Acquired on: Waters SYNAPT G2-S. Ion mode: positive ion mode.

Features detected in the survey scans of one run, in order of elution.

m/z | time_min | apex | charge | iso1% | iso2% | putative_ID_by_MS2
782.4637 | 14.69 | 3.0e3 | 2 | 104 | - |
809.5042 | 14.69 | 2.2e3 | - | - | - |
834.5978 | 14.77 | 2.6e5 | 1 | 47 | 13 | PC 40:6, C48H84NO8P [M+H]+
782.8633 | 14.77 | 2.7e3 | 2 | 57 | - |
784.1798 | 14.77 | 2.3e3 | - | - | - |
783.0225 | 14.77 | 2.0e3 | - | - | - |
782.5676 | 14.83 | 4.6e6 | 1 | 47 | 14 |
804.5503 | 14.83 | 1.2e6 | 1 | 45 | - |
820.5228 | 14.83 | 5.5e5 | 1 | 44 | 19 |
760.5826 | 14.83 | 3.7e5 | 1 | 43 | 10 | PC 34:1, C42H82NO8P [M+H]+
621.4840 | 14.83 | 1.1e4 | - | - | - |
783.9155 | 14.83 | 5.4e3 | 3 | 75 | - |
750.5065 | 14.83 | 5.2e3 | 1 | 52 | - |
784.0117 | 14.83 | 4.7e3 | 1 | 32 | - |
735.5713 | 14.83 | 3.7e3 | - | - | - |
783.9581 | 14.83 | 3.6e3 | 3 | 71 | - |
810.5364 | 14.83 | 2.7e3 | - | - | - |
783.0048 | 14.83 | 2.6e3 | 3 | 143 | - |
784.1169 | 14.83 | 2.6e3 | - | - | - |
788.4668 | 14.83 | 2.6e3 | - | - | - |
784.0942 | 14.83 | 2.4e3 | - | - | - |
783.9824 | 14.83 | 2.3e3 | - | - | - |
617.5110 | 14.83 | 2.3e3 | - | - | - |
783.1727 | 14.83 | 2.3e3 | - | - | - |
813.4806 | 14.83 | 2.2e3 | - | - | - |
783.0792 | 14.83 | 2.1e3 | - | - | - |
691.4937 | 14.83 | 2.0e3 | - | - | - |
785.0635 | 14.83 | 2.0e3 | - | - | - |
846.5913 | 14.83 | 1.9e3 | - | - | - |
785.2848 | 14.83 | 1.8e3 | - | - | - |
808.5817 | 14.89 | 9.0e5 | 1 | 46 | - |
846.5350 | 14.89 | 1.0e5 | 1 | 45 | - |
745.4756 | 14.89 | 4.0e4 | 1 | 43 | 13 |
761.4494 | 14.89 | 2.2e4 | 1 | 46 | 22 |
783.7651 | 14.89 | 5.3e3 | 2 | 56 | - |
772.4945 | 14.89 | 5.2e3 | - | - | - |
784.0434 | 14.89 | 4.0e3 | - | - | - |
783.2186 | 14.89 | 3.8e3 | - | - | - |
805.6745 | 14.89 | 2.3e3 | - | - | - |
784.0785 | 14.89 | 2.2e3 | - | - | - |
739.4635 | 14.89 | 2.2e3 | - | - | - |
784.1413 | 14.89 | 2.2e3 | 2 | 82 | - |
782.8041 | 14.89 | 1.9e3 | 2 | 147 | - |
784.9749 | 14.89 | 1.9e3 | - | - | - |
724.4911 | 14.89 | 1.8e3 | - | - | - |
782.6223 | 14.98 | 1.0e4 | 1 | 79 | - |
784.5233 | 14.98 | 4.2e3 | - | - | - |
785.5064 | 14.98 | 3.6e3 | - | - | - |
784.0264 | 14.98 | 3.0e3 | 3 | 87 | - |
783.1848 | 14.98 | 2.9e3 | 3 | 189 | - |
804.5999 | 14.98 | 2.7e3 | - | - | - |
782.8184 | 14.98 | 1.9e3 | - | - | - |
663.4519 | 15.04 | 1.8e6 | 1 | 43 | 9 | Tris(2,4-di-tert-butylphenyl)phosphate, C42H63O4P [M+H]+
607.3897 | 15.04 | 2.4e5 | 1 | 39 | 7 |
701.4078 | 15.04 | 1.7e5 | 1 | 40 | 16 |
685.4337 | 15.04 | 1.6e5 | 1 | 42 | 10 |
495.2648 | 15.04 | 1.3e5 | 1 | 30 | 6 |
551.3272 | 15.04 | 8.5e4 | 1 | 35 | 7 |
439.2024 | 15.04 | 6.2e4 | 1 | 26 | - |
383.1399 | 15.04 | 3.2e4 | - | - | - |
327.0777 | 15.04 | 2.5e4 | - | - | - |
708.5088 | 15.04 | 1.1e4 | - | - | - |
800.5405 | 15.04 | 9.0e3 | 1 | 20 | - |
793.4904 | 15.04 | 7.1e3 | - | - | - |
251.0467 | 15.04 | 5.7e3 | - | - | - |
721.5028 | 15.04 | 5.1e3 | - | - | - |
363.1713 | 15.04 | 4.1e3 | - | - | - |
321.1466 | 15.04 | 2.6e3 | - | - | - |
805.4811 | 15.04 | 2.5e3 | - | - | - |
846.6006 | 15.04 | 2.4e3 | - | - | - |
670.5584 | 15.04 | 1.9e3 | - | - | - |
738.5033 | 15.12 | 4.4e4 | 1 | 46 | - |
786.5026 | 15.12 | 1.8e4 | 1 | 42 | - |
760.4862 | 15.12 | 1.8e4 | 1 | 39 | - |
597.4857 | 15.12 | 1.7e4 | 1 | 42 | - |
771.4908 | 15.12 | 8.3e3 | - | - | - |
802.4811 | 15.12 | 6.1e3 | - | - | - |
475.2959 | 15.12 | 3.9e3 | - | - | - |
419.2343 | 15.12 | 3.5e3 | - | - | - |
777.4638 | 15.12 | 3.0e3 | - | - | - |
783.4755 | 15.12 | 2.8e3 | - | - | - |
782.0582 | 15.12 | 2.3e3 | - | - | - |
784.3479 | 15.12 | 2.2e3 | - | - | - |
635.5224 | 15.12 | 2.1e3 | - | - | - |
782.0953 | 15.12 | 2.0e3 | - | - | - |
764.5195 | 15.18 | 5.0e4 | 1 | 48 | - |
623.5011 | 15.18 | 1.9e4 | 1 | 41 | - |
746.5659 | 15.18 | 1.1e4 | 1 | 59 | 14 |
573.4859 | 15.18 | 5.6e3 | 1 | 33 | - |
787.4640 | 15.18 | 4.3e3 | - | - | - |
808.4795 | 15.18 | 3.4e3 | - | - | - |
579.5324 | 15.18 | 2.2e3 | - | - | - |
775.5554 | 15.18 | 1.9e3 | - | - | - |
792.5517 | 15.27 | 8.8e4 | 1 | 47 | 17 |
716.5207 | 15.27 | 6.8e4 | 1 | 40 | 12 | PE 34:2, C39H74NO8P [M+H]+
818.5668 | 15.27 | 5.0e4 | 1 | 51 | - |
575.5019 | 15.27 | 3.6e4 | 1 | 40 | 11 |
820.5797 | 15.27 | 3.1e4 | 1 | 38 | 13 |
814.5338 | 15.27 | 2.1e4 | 1 | 44 | 22 |
830.5068 | 15.27 | 1.4e4 | - | - | - |
